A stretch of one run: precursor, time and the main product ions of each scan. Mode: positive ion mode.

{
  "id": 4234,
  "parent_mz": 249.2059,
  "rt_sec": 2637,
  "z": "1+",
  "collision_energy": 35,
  "mz": [101.0805,114.9965,116.0548,117.0370,133.0073,173.0517,174.1180,175.0329,191.0116,231.0063],
  "rel_int": [65,331,26,137,16,999,84,70,16,50]
}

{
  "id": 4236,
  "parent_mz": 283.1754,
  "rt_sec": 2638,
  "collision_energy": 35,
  "mz": [89.0041,133.0401,177.0122,195.0655,239.1126,264.9407,266.9323],
  "rel_int": [50,92,69,19,999,10,11]
}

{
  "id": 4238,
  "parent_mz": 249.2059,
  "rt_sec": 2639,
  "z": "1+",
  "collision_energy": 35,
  "mz": [101.0412,114.9963,117.0776,133.0645,173.0441,174.1508,175.0438,191.0601,230.9930],
  "rel_int": [58,349,129,23,999,99,56,14,59]
}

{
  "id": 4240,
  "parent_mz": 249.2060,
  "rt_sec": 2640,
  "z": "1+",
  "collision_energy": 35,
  "mz": [101.0471,114.9487,115.9734,117.0370,132.9184,159.0966,172.9300,173.9960,174.9992,191.1375,231.0081],
  "rel_int": [54,340,21,141,21,11,999,118,73,11,42]
}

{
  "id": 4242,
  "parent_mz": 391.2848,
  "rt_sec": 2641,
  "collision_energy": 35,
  "mz": [149.0432,150.0809,166.9456,168.0295,259.9516,278.8776,279.8918,309.0280,315.2709,327.0984,329.2018,332.8254,344.0092,345.1634,347.0435,349.0201,350.8896,367.6663,369.0652,372.1976,373.1031,374.1538],
  "rel_int": [999,58,285,26,29,336,43,13,11,31,12,14,10,60,12,29,42,12,18,33,120,11]
}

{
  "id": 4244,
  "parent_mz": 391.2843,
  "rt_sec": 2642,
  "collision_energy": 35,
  "mz": [149.0346,150.0855,166.9550,167.9815,278.9876,280.0287,299.0698,309.2237,326.9995,333.0756,344.4042,345.1443,348.8495,351.0333,355.1177,364.3244,372.1605,373.1639],
  "rel_int": [999,41,290,29,341,29,13,11,19,17,21,53,24,31,16,16,30,90]
}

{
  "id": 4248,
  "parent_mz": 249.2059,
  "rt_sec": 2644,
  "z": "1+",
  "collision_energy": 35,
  "mz": [97.0724,101.0744,114.9932,117.0152,133.1301,173.0189,174.0302,175.1063,230.9889],
  "rel_int": [13,68,343,129,11,999,90,78,53]
}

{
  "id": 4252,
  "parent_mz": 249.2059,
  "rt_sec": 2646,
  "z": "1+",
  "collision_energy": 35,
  "mz": [101.0838,114.9782,116.0298,117.0036,132.9406,172.9657,173.9897,174.9340,191.1239,230.9576],
  "rel_int": [49,334,21,123,17,999,98,81,14,59]
}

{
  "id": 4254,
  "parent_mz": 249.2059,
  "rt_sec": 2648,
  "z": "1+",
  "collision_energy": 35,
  "mz": [115.0114,116.0630,117.0809,133.0172,172.9920,173.9754,174.9548,191.0427,230.2243,230.9924],
  "rel_int": [388,23,134,15,999,114,75,14,13,48]
}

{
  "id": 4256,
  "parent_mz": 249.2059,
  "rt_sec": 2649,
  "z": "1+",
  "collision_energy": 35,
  "mz": [100.9936,114.9724,117.1490,118.1335,133.0351,173.0026,174.0311,174.9970,191.1677,230.9557],
  "rel_int": [62,364,133,15,17,999,120,76,16,61]
}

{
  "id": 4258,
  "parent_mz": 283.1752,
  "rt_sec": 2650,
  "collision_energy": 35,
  "mz": [89.0554,132.9892,177.0051,195.1121,221.0651,239.2080,265.2064,267.0467],
  "rel_int": [41,116,71,17,10,999,14,12]
}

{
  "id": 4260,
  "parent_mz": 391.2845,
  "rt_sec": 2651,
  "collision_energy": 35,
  "mz": [148.9871,150.0482,166.9571,260.0144,271.1932,279.0433,301.0045,327.0920,331.7598,345.0456,348.7513,350.0260,350.9099,355.0255,370.3775,372.2816,373.1949,373.9540],
  "rel_int": [999,49,228,29,10,227,10,13,14,32,13,16,41,19,13,15,61,20]
}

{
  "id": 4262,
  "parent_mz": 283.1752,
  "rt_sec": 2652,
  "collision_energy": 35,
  "mz": [89.0287,133.0674,177.0320,239.1268,265.0099,267.0759],
  "rel_int": [51,96,67,999,13,21]
}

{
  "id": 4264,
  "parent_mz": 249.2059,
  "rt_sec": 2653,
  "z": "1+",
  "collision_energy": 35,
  "mz": [100.9992,114.9874,116.1158,117.0560,133.0649,135.0525,173.0031,174.0034,174.9944,191.0548,231.0186,232.2406],
  "rel_int": [67,309,32,109,17,10,999,110,82,12,57,11]
}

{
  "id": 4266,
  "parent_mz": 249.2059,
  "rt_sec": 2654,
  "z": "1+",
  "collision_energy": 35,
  "mz": [101.0402,114.9906,117.0572,118.0557,133.0464,159.1822,173.0258,174.0228,175.0044,176.0801,191.1845,231.0145],
  "rel_int": [57,314,115,20,20,11,999,105,78,14,21,42]
}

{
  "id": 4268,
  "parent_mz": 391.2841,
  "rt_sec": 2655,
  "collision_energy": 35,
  "mz": [149.0309,150.0477,166.9769,167.9157,278.9332,280.0386,343.9196,345.0686,347.2604,348.9733,349.9628,350.8278,357.0234,372.1562,373.1048],
  "rel_int": [999,42,214,17,318,37,14,51,14,14,11,39,12,27,81]
}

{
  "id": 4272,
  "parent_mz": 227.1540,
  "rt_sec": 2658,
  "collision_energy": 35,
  "mz": [184.1129,185.1599,186.1732,211.2355],
  "rel_int": [999,396,39,42]
}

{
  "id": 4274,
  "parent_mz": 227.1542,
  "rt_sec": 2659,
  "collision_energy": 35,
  "mz": [184.1155,185.1266,186.0597,211.0940],
  "rel_int": [999,396,36,36]
}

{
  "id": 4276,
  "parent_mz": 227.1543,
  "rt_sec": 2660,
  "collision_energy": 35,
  "mz": [184.1399,185.1198,186.0911,211.1622],
  "rel_int": [999,396,42,36]
}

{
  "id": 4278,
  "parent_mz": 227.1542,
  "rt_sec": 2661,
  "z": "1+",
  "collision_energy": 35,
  "mz": [184.1091,185.1356,186.1899,211.1416],
  "rel_int": [999,409,39,40]
}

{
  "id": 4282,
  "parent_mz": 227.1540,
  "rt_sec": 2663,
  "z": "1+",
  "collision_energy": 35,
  "mz": [184.0717,185.1235,186.0796,211.1247],
  "rel_int": [999,368,37,36]
}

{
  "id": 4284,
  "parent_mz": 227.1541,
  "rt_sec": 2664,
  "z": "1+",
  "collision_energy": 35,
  "mz": [184.0592,185.0719,186.1218,211.1714],
  "rel_int": [999,411,35,34]
}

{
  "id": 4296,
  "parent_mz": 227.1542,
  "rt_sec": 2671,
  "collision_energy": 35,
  "mz": [184.0702,185.1011,186.1147,211.1145],
  "rel_int": [999,358,32,31]
}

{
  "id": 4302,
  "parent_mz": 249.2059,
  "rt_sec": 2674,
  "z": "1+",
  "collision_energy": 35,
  "mz": [101.1301,115.0057,115.9974,117.0544,132.9802,134.9359,172.9969,174.0173,174.9486,175.8260,190.9273,230.9140],
  "rel_int": [61,349,23,133,11,13,999,128,75,12,10,68]
}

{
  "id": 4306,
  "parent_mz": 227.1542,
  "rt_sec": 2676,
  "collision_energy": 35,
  "mz": [184.0764,185.1263,186.0957,211.1421],
  "rel_int": [999,407,43,42]
}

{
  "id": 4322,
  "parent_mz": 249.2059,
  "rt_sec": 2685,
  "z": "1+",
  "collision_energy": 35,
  "mz": [101.0327,114.9799,116.0687,117.0286,132.9961,159.1408,172.9902,174.0124,174.9306,230.9167],
  "rel_int": [70,323,34,105,15,11,999,90,49,49]
}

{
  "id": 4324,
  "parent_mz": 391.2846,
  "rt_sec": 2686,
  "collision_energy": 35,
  "mz": [149.0397,150.1414,166.9412,168.0312,278.8646,280.1211,296.8908,327.0618,330.9963,345.0987,346.1693,346.9482,348.2722,350.8737,372.0977,373.2446,374.0503],
  "rel_int": [999,37,271,15,345,17,17,13,18,33,11,11,16,23,25,79,18]
}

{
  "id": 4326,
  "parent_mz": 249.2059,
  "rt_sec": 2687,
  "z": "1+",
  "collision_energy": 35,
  "mz": [100.9955,114.9592,116.0981,117.0941,133.0485,172.9833,174.1044,175.0395,191.0958,231.0769],
  "rel_int": [68,333,31,115,15,999,108,66,18,45]
}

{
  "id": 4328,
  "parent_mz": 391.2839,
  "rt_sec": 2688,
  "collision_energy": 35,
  "mz": [148.9850,150.0756,166.9155,260.0583,260.7590,278.9911,280.0690,327.2081,344.9240,349.3418,350.3755,350.9961,370.8351,371.9894,373.1427,374.1181],
  "rel_int": [999,41,245,34,104,334,20,13,60,28,11,14,14,35,123,20]
}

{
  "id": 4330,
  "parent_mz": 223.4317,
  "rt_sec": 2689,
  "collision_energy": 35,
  "mz": [166.0316,181.9751,183.0687,204.9103,206.9945],
  "rel_int": [17,16,88,18,999]
}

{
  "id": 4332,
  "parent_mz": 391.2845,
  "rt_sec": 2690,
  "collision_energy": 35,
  "mz": [149.0125,150.1111,166.9561,168.0319,259.9649,278.8813,280.0077,309.2992,326.8423,330.7407,345.0524,345.9634,348.9273,351.0001,354.8442,368.7405,372.4135,373.1812,374.1190],
  "rel_int": [999,47,265,13,29,327,38,12,23,10,51,17,23,15,17,14,31,107,33]
}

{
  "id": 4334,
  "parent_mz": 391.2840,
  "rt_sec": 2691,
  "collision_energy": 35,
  "mz": [121.0314,149.0176,150.1473,166.9198,168.0413,260.0123,278.9139,279.9823,327.0016,345.0389,348.9735,350.8975,372.4363,373.1146,374.2129,375.2003],
  "rel_int": [11,999,51,233,26,32,273,28,17,47,11,17,26,112,11,12]
}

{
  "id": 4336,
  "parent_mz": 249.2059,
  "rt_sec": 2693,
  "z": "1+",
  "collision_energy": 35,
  "mz": [101.0336,114.9250,116.9963,118.1306,132.9661,172.9538,174.0391,175.0870,191.1104,230.9469,233.1344],
  "rel_int": [61,334,122,13,11,999,96,84,17,43,11]
}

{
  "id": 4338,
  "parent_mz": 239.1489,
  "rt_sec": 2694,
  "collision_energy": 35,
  "mz": [88.9875,132.9847,134.1046,151.1420,176.9888,193.0967,195.0864,196.9517,221.1253],
  "rel_int": [197,418,29,42,81,43,999,22,31]
}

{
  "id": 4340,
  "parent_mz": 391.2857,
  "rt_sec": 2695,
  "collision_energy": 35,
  "mz": [148.9722,150.1065,167.0661,168.0485,259.2278,278.9213,280.0234,297.9758,309.1964,327.1155,345.2276,348.8465,351.0235,353.9433,354.9440,371.0711,372.2143,373.1764,374.1688,382.2945],
  "rel_int": [999,53,262,19,13,285,13,10,10,21,47,13,26,13,15,11,35,95,19,11]
}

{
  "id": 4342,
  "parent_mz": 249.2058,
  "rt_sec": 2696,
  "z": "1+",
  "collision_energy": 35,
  "mz": [101.0188,114.9849,117.0707,118.1237,133.0327,172.9392,174.0170,174.9732,230.9022,232.1060],
  "rel_int": [65,340,134,11,16,999,104,59,42,14]
}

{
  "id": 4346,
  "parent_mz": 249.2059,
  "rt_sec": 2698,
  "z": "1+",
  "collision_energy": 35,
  "mz": [101.0586,114.9984,116.1106,117.0999,133.0039,135.0169,173.0049,174.0585,175.0086,230.9350,231.9232],
  "rel_int": [61,331,24,115,22,11,999,109,68,50,11]
}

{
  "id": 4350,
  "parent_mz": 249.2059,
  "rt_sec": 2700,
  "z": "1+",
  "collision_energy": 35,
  "mz": [101.0978,114.9709,116.0968,117.0287,133.0198,172.9893,174.0578,175.1137,191.0403,230.9447,232.1364,233.1071],
  "rel_int": [62,325,38,143,14,999,135,69,12,52,11,11]
}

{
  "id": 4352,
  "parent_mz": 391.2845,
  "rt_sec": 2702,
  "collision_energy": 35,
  "mz": [149.0121,150.1040,167.0046,259.8761,279.0173,280.0387,295.1475,306.1559,345.0280,349.1639,351.0352,354.9899,372.3857,373.2096,374.2192],
  "rel_int": [999,50,206,11,317,17,19,12,47,26,13,16,31,94,18]
}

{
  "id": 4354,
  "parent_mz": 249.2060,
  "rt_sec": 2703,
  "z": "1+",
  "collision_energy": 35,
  "mz": [101.0625,114.9909,117.0367,132.9898,173.0258,174.0208,174.9569,191.0219,230.9461],
  "rel_int": [57,318,121,19,999,115,64,12,52]
}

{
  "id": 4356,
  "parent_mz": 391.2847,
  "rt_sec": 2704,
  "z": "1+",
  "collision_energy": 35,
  "mz": [149.0018,150.1581,166.9740,168.0768,260.0531,278.9576,280.1065,326.8083,345.0042,346.8814,350.9778,354.8545,372.1544,373.3147,374.1959],
  "rel_int": [999,46,221,16,24,286,20,13,44,16,21,11,36,75,11]
}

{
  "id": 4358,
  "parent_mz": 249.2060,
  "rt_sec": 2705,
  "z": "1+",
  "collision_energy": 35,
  "mz": [114.9604,116.1455,117.1007,133.0875,173.0149,174.0466,174.9602,191.0747,231.1410],
  "rel_int": [312,34,111,23,999,124,72,12,39]
}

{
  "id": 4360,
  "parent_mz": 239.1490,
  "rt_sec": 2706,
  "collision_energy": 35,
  "mz": [88.9902,133.0458,134.0850,151.1439,177.0480,193.0201,193.9898,195.0850,196.9113,198.0153,221.0494],
  "rel_int": [203,477,28,32,106,41,12,999,20,12,42]
}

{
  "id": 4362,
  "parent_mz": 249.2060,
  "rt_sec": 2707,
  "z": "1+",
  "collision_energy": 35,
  "mz": [97.0602,100.9976,114.9541,116.0253,116.9810,132.9056,172.9591,173.9992,174.9243,190.9058,230.9084],
  "rel_int": [11,54,325,22,122,19,999,111,77,13,48]
}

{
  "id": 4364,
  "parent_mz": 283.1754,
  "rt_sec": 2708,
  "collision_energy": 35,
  "mz": [89.0913,133.0983,177.0768,195.2407,239.1049,265.1406,267.0592],
  "rel_int": [43,87,61,16,999,12,29]
}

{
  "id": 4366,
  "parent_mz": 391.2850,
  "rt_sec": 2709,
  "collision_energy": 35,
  "mz": [149.0340,150.1145,166.9585,168.0944,259.7922,260.7194,278.9061,279.9427,298.0686,305.0557,327.1313,332.1259,344.3440,345.1616,346.2731,347.1501,348.8951,349.9854,350.8752,367.8904,372.0438,373.2829,374.4088,381.1452],
  "rel_int": [999,43,249,13,20,97,278,42,11,11,46,16,11,37,11,12,13,25,41,12,21,73,14,18]
}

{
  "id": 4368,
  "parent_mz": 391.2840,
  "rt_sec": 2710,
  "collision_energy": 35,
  "mz": [148.9779,150.0661,166.8781,278.9430,279.9878,298.0844,327.0550,333.2785,344.9818,348.7571,350.7175,355.1042,368.0929,371.9731,373.0674],
  "rel_int": [999,49,202,282,34,10,33,16,55,16,24,12,17,15,60]
}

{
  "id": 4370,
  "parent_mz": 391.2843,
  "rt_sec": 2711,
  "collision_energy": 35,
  "mz": [149.0022,150.1050,166.9739,261.0146,278.9345,280.0474,309.2433,327.0480,327.9449,329.3143,344.9768,348.8674,349.8833,350.9171,355.3671,372.2249,373.2401,374.1571],
  "rel_int": [999,43,224,37,268,29,10,17,12,12,27,18,20,47,16,31,76,22]
}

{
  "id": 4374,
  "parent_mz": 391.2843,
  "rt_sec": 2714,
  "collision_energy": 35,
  "mz": [148.9613,149.9470,166.9349,167.8927,260.1873,260.8906,279.0063,280.0417,299.1349,326.7874,344.2630,345.0573,348.8160,349.8417,351.0574,355.0372,372.1050,373.1695,374.1988],
  "rel_int": [999,67,252,15,71,61,275,17,18,21,14,44,12,22,25,14,28,65,32]
}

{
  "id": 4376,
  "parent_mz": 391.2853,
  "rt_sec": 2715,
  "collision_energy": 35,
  "mz": [149.0539,150.0092,166.9494,168.1064,278.8787,279.9451,327.1451,329.2211,345.1563,346.2070,349.1034,349.8728,354.0597,354.9992,372.2741,373.3114,374.2637,375.1009],
  "rel_int": [999,57,225,11,257,38,17,11,56,15,26,15,12,10,45,91,21,10]
}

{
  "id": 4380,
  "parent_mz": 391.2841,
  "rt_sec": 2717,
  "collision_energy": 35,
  "mz": [121.0732,149.0050,149.9769,166.9583,168.0220,260.1001,260.7381,261.7582,265.2638,278.9422,279.9157,297.0832,297.9882,327.2004,329.1617,344.3360,345.0515,345.9165,348.8952,349.8633,350.9547,355.0973,372.3372,373.1930,374.1407,375.1820],
  "rel_int": [10,999,60,174,15,45,89,11,11,253,31,11,10,18,12,28,39,21,21,12,36,10,57,94,15,16]
}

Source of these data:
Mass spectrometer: LTQ-FT (Thermo Fisher Scientific)
Sample: blank injection
Data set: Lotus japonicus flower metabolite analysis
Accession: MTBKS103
